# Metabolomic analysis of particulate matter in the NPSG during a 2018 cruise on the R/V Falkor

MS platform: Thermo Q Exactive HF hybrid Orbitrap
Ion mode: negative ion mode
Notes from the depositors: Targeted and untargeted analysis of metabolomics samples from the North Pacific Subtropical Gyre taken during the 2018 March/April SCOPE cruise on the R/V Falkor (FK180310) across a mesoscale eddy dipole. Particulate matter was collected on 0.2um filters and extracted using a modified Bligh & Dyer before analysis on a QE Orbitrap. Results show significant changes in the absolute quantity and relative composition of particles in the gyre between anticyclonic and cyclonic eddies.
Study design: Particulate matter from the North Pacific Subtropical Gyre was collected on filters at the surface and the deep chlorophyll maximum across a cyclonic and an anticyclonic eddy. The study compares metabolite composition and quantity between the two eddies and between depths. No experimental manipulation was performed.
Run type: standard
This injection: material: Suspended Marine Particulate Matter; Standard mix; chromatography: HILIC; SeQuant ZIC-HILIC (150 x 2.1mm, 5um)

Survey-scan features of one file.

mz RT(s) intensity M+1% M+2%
136.051 233 8.8e5 - -
120.056 233 8.5e5 - -
60.983 238 1.1e6 - -
60.967 241 8.0e5 - -
61.017 242 9.7e5 - -
60.983 252 1.0e6 - -
114.935 255 1.7e6 - -
114.935 260 1.6e6 - -
107.035 261 1.2e6 - -
74.993 262 1.8e6 - -
107.035 275 1.6e6 - -
91.029 275 8.0e5 - -
114.935 277 1.5e6 - -
60.983 277 1.1e6 - -
61.017 277 1.0e6 - -
179.087 287 1.2e6 - -
106.040 289 6.2e6 - -
71.013 290 2.3e6 - -
114.935 291 1.5e6 - -
60.983 291 8.1e5 - -
111.019 291 8.0e5 - -
107.035 296 1.5e6 - -
132.056 296 1.1e6 - -
91.029 296 8.4e5 - -
61.987 297 3.2e6 - -
61.995 298 8.6e6 - -
61.017 298 9.2e5 - -
61.987 305 6.6e6 - -
60.983 305 1.1e6 - -
62.996 308 6.5e6 - -
126.904 308 3.2e6 - -
114.935 308 1.1e6 - -
60.992 309 5.7e8 - -
61.987 313 4.4e6 - -
61.001 313 1.1e6 - -
114.935 313 1.1e6 - -
106.040 318 1.4e7 5 -
83.024 318 3.6e6 - -
107.035 318 3.4e6 - -
109.040 318 2.4e6 - -
132.056 318 2.3e6 - -
91.029 318 1.9e6 - -
145.051 318 1.5e6 - -
105.045 318 1.1e6 - -
114.935 318 1.1e6 - -
120.056 318 1.0e6 - -
134.035 318 9.5e5 - -
65.013 318 9.2e5 - -
148.051 318 9.0e5 - -
131.035 318 8.9e5 - -
92.024 318 8.7e5 - -
130.040 318 8.6e5 - -
171.067 318 8.5e5 - -
61.017 321 8.1e5 - -
65.013 325 8.6e5 - -
82.040 330 8.3e5 - -
114.935 331 1.1e6 - -
60.983 334 1.1e6 - -
94.980 340 6.1e6 1 -
107.035 341 1.8e6 - -
106.040 342 6.6e6 - -
145.051 342 9.8e5 - -
61.001 347 1.1e6 - -
114.935 347 1.1e6 - -
60.983 349 9.1e5 - -
60.983 355 1.1e6 - -
109.040 356 1.4e6 - -
132.056 358 1.2e6 - -
106.040 359 6.8e6 6 -
107.035 359 1.9e6 - -
114.935 368 9.5e5 - -
60.983 371 9.5e5 - -
106.040 378 8.3e6 - -
145.051 378 9.9e5 - -
60.983 384 8.5e5 - -
106.040 393 8.0e6 5 1
83.024 393 2.2e6 - -
107.035 393 2.1e6 5 -
109.040 393 1.6e6 - -
132.056 393 1.6e6 - -
91.029 393 1.2e6 - -
145.051 393 9.5e5 - -
60.983 400 9.8e5 - -
107.035 404 1.7e6 - -
132.056 404 1.2e6 - -
128.034 411 2.5e6 7 -
60.983 412 1.0e6 - -
128.034 418 2.7e6 - -
114.935 418 8.0e5 - -
124.990 419 4.6e6 - -
106.040 421 5.6e6 - -
83.024 421 1.9e6 - -
91.029 421 1.0e6 - -
60.983 426 1.0e6 - -
61.017 427 8.7e5 - -
132.983 429 1.1e6 - -
106.040 433 7.4e6 6 -
83.024 433 2.4e6 - -
107.035 433 2.2e6 - -
109.040 433 1.7e6 - -
91.029 433 1.2e6 - -
132.056 433 1.0e6 - -
145.051 433 8.4e5 - -
132.983 442 1.2e6 - -
60.983 445 9.0e5 - -
106.040 453 7.1e6 6 -
107.035 453 2.0e6 - -
83.024 453 1.8e6 - -
109.040 453 1.6e6 - -
132.056 453 1.2e6 - -
91.029 453 1.1e6 - -
90.970 456 1.2e6 - -
61.017 462 7.9e5 - -
106.040 463 6.5e6 - -
107.035 463 2.5e6 - -
109.040 463 1.5e6 - -
145.051 463 1.1e6 - -
91.029 463 9.5e5 - -
61.996 467 9.2e5 - -
60.983 469 1.1e6 - -
83.024 479 1.4e6 - -
61.017 481 8.6e5 - -
303.682 486 1.9e6 - -
305.680 486 1.1e6 - -
80.916 488 3.3e7 - -
182.824 488 1.5e6 - -
61.001 488 8.9e5 - -
78.918 489 2.8e7 - -
60.983 489 1.1e6 - -
132.056 490 1.2e6 - -
142.916 491 4.4e6 - -
140.918 491 4.4e6 - -
304.681 492 2.8e6 - -
301.684 493 1.5e6 - -
106.040 494 8.2e6 - -
83.024 494 2.5e6 - -
107.035 494 2.3e6 - -
109.040 494 2.0e6 - -
296.687 494 1.9e6 - -
294.689 494 1.7e6 - -
91.029 494 1.2e6 - -
145.051 494 9.9e5 - -
60.983 494 9.8e5 - -
222.765 494 8.3e5 - -
302.683 500 2.2e6 - -
308.677 500 1.0e6 - -
61.017 500 9.2e5 - -
306.678 502 2.2e6 - -
132.983 505 2.0e6 - -
60.983 505 9.7e5 - -
76.990 508 1.2e6 - -
61.017 508 8.0e5 - -
74.993 509 7.5e6 - -
90.970 512 1.5e6 - -
75.993 513 9.6e5 - -
109.040 518 1.2e6 - -
106.040 519 5.9e6 6 -
83.024 519 1.6e6 - -
60.983 520 9.6e5 - -
260.731 520 8.9e5 - -
197.808 522 1.5e6 - -
195.810 522 1.2e6 - -
60.983 524 8.6e5 - -
214.783 526 7.9e5 - -
197.808 530 8.1e6 - -
195.811 530 6.3e6 - -
199.805 530 4.1e6 - -
160.841 530 3.1e6 - -
162.838 530 3.0e6 - -
132.867 530 1.2e6 - -
244.083 531 1.9e6 10 -
197.808 538 4.0e6 - -
195.811 538 3.1e6 - -
160.841 538 2.1e6 - -
199.805 538 2.1e6 - -
162.838 538 2.0e6 - -
134.864 544 8.7e5 - -
61.987 545 1.8e6 - -
131.889 550 3.4e6 - -
61.987 552 2.0e6 - -
83.024 552 9.0e5 - -
61.987 558 2.0e6 - -
98.966 559 2.9e6 - -
112.922 561 4.4e6 - -
134.883 563 3.3e6 - -
130.888 564 4.6e7 11 41
128.891 564 4.2e7 13 -
96.969 564 7.0e6 - -
92.927 564 9.9e5 - -
110.925 568 5.3e6 13 -
114.919 569 1.0e6 - -
224.812 572 3.5e6 23 81
222.815 572 1.8e6 26 -
228.806 572 1.3e6 - -
188.879 572 8.0e5 - -
206.846 573 9.1e5 - -
94.956 578 1.0e6 - -
92.959 579 2.6e6 - -
132.867 581 1.2e6 - -
170.833 582 2.0e6 - -
168.836 582 1.3e6 - -
172.829 583 1.1e6 6 50
106.040 584 4.6e6 7 -
132.056 584 1.1e6 - -
132.867 591 3.3e6 - -
76.990 591 1.6e6 - -
60.983 591 9.3e5 - -
83.024 594 1.1e6 - -
109.040 594 1.1e6 - -
134.981 596 9.6e5 - -
94.979 602 2.4e6 - -
134.981 602 9.6e5 - -
96.969 604 1.1e6 - -
60.983 604 9.4e5 - -
205.071 606 1.3e6 - -
107.035 606 1.2e6 - -
83.024 610 1.4e6 - -
106.040 617 4.5e6 - -
107.035 617 1.3e6 - -
60.983 620 9.3e5 - -
124.006 621 2.3e6 - -
76.990 628 1.6e6 - -
134.981 629 1.0e6 - -
133.984 630 9.6e5 - -
107.035 632 1.4e6 - -
109.040 632 9.7e5 - -
75.993 635 1.5e6 - -
134.981 636 9.6e5 - -
145.061 639 1.4e6 - -
60.983 640 9.3e5 - -
267.073 642 4.0e6 11 -
106.040 643 6.6e6 5 -
107.035 643 2.0e6 - -
353.150 643 1.8e6 - -
109.040 643 1.7e6 - -
83.024 643 1.7e6 - -
145.051 643 1.1e6 - -
132.056 643 1.1e6 - -
91.029 643 9.8e5 - -
248.973 644 4.7e7 2 -
346.872 644 2.2e6 - -
348.870 644 1.8e6 - -
165.019 646 3.4e6 9 -
121.028 646 1.4e6 10 -
60.983 649 9.7e5 - -
132.983 658 3.9e6 - -
61.001 658 1.1e6 - -
214.071 662 1.2e6 - -
60.983 666 1.0e6 - -
134.981 667 1.1e6 - -
74.993 669 1.1e7 - -
190.974 670 1.0e6 - -
60.983 672 9.9e5 - -
134.981 677 1.1e6 - -
60.983 680 9.7e5 - -
75.993 683 1.5e6 - -
137.940 683 9.5e5 - -
146.045 686 4.3e6 6 -
83.024 686 1.1e6 - -
186.025 686 9.3e5 11 15
75.993 691 1.5e6 - -
317.055 693 2.7e6 10 -
107.035 694 1.5e6 - -
91.029 694 9.0e5 - -
353.150 696 1.8e6 - -
135.944 706 2.3e6 5 -
148.961 706 8.8e5 - -
83.024 714 1.4e6 - -
106.040 714 6.2e6 5 -
107.035 714 1.9e6 - -
109.040 714 1.6e6 - -
132.056 714 1.2e6 - -
60.983 724 1.0e6 - -
106.040 725 5.1e6 - -
107.035 725 1.7e6 - -
83.024 725 1.7e6 - -
145.051 725 1.0e6 - -
91.029 725 9.2e5 - -
121.043 726 2.1e6 - -
94.979 726 1.4e6 - -
117.018 728 8.8e5 - -
61.001 729 9.0e5 - -
106.040 733 4.9e6 - -
94.979 733 1.3e6 - -
83.024 733 1.4e6 - -
109.040 733 1.3e6 - -
135.944 737 1.7e6 - -
107.035 737 1.5e6 - -
147.029 737 8.0e5 - -
90.970 740 3.2e6 - -
76.990 740 1.8e6 - -
94.979 740 1.4e6 - -
60.983 745 1.0e6 - -
61.001 758 9.3e5 - -
60.983 775 1.0e6 - -
107.035 776 1.4e6 - -
156.012 777 1.7e6 - -
91.029 777 8.3e5 - -
61.017 780 8.4e5 - -
212.075 781 2.5e7 11 -
106.040 785 9.8e6 6 -
107.035 785 3.5e6 - -
132.056 785 2.1e6 7 -
145.051 785 1.6e6 - -
148.051 785 9.8e5 - -
122.035 785 9.6e5 - -
131.035 785 9.3e5 - -
136.051 785 9.2e5 - -
120.056 785 9.0e5 - -
105.045 785 8.9e5 - -
171.067 785 8.0e5 - -
60.983 787 9.8e5 - -
60.983 788 8.5e5 - -
109.040 789 2.8e6 - -
83.024 789 2.5e6 - -
65.013 789 1.2e6 - -
68.013 789 1.2e6 - -
92.024 789 8.9e5 - -
122.035 789 8.2e5 - -
82.029 789 7.9e5 - -
132.983 798 3.2e6 - -
60.983 799 1.1e6 - -
106.040 821 9.6e6 - -
107.035 821 3.3e6 - -
109.040 821 2.3e6 - -
83.024 821 2.3e6 - -
132.056 821 2.1e6 4 -
91.029 821 1.4e6 - -
145.051 821 1.3e6 - -
148.051 821 8.9e5 - -
130.040 821 8.3e5 - -
136.051 821 8.2e5 - -
92.024 821 8.1e5 - -
120.056 821 7.9e5 - -
60.983 830 1.1e6 - -
256.877 830 8.1e5 - -
96.976 832 1.4e6 - -
140.976 832 1.4e6 - -
96.714 832 8.1e5 - -
60.992 833 6.3e8 1 -
216.897 833 1.2e7 - -
97.958 833 7.4e6 - -
412.832 833 1.2e6 - -
79.956 834 3.7e6 - -
60.008 834 1.7e6 - -
232.874 834 1.4e6 - -
96.959 835 8.9e8 0 5
194.927 835 1.4e8 - -
314.865 835 2.8e7 15 24
330.842 835 3.4e6 - -
216.909 835 3.0e6 - -
176.916 835 1.5e6 - -
196.923 836 1.3e7 - -
196.931 836 2.3e6 - -
195.926 836 2.2e6 - -
217.897 836 1.5e6 - -
532.769 837 1.3e6 28 53
176.997 837 1.1e6 - -
218.894 838 2.2e6 - -
97.205 839 1.0e6 - -
336.834 840 8.4e5 - -
434.801 840 8.5e5 - -
60.983 843 1.3e6 - -
96.941 843 9.2e5 - -
136.939 844 1.3e7 15 -
152.917 844 1.9e6 - -
107.035 845 1.9e6 - -
61.996 845 9.2e5 - -
219.175 848 1.0e6 - -
138.937 849 1.8e6 - -
118.941 850 1.4e6 - -
61.001 854 1.1e6 - -
106.040 856 8.6e6 6 -
107.035 856 3.0e6 - -
83.024 856 2.6e6 - -
109.040 856 2.5e6 - -
132.056 856 1.7e6 - -
145.051 856 1.3e6 - -
91.029 856 1.2e6 - -
148.051 856 9.2e5 - -
105.045 856 9.1e5 - -
92.024 856 8.5e5 - -
120.056 856 8.1e5 - -
61.017 857 1.1e6 - -
68.013 857 1.1e6 - -
82.029 857 8.0e5 - -
62.996 859 6.3e6 - -
61.001 860 1.0e6 - -
60.983 863 9.7e5 - -
83.024 877 2.3e6 - -
145.051 877 1.2e6 - -
68.013 877 9.3e5 - -
96.959 879 4.5e7 - -
74.993 879 9.0e6 - -
136.939 879 3.6e6 - -
90.970 879 2.7e6 - -
98.955 879 2.0e6 - -
60.983 879 9.1e5 - -
107.035 890 2.5e6 4 -
109.040 890 2.2e6 6 -
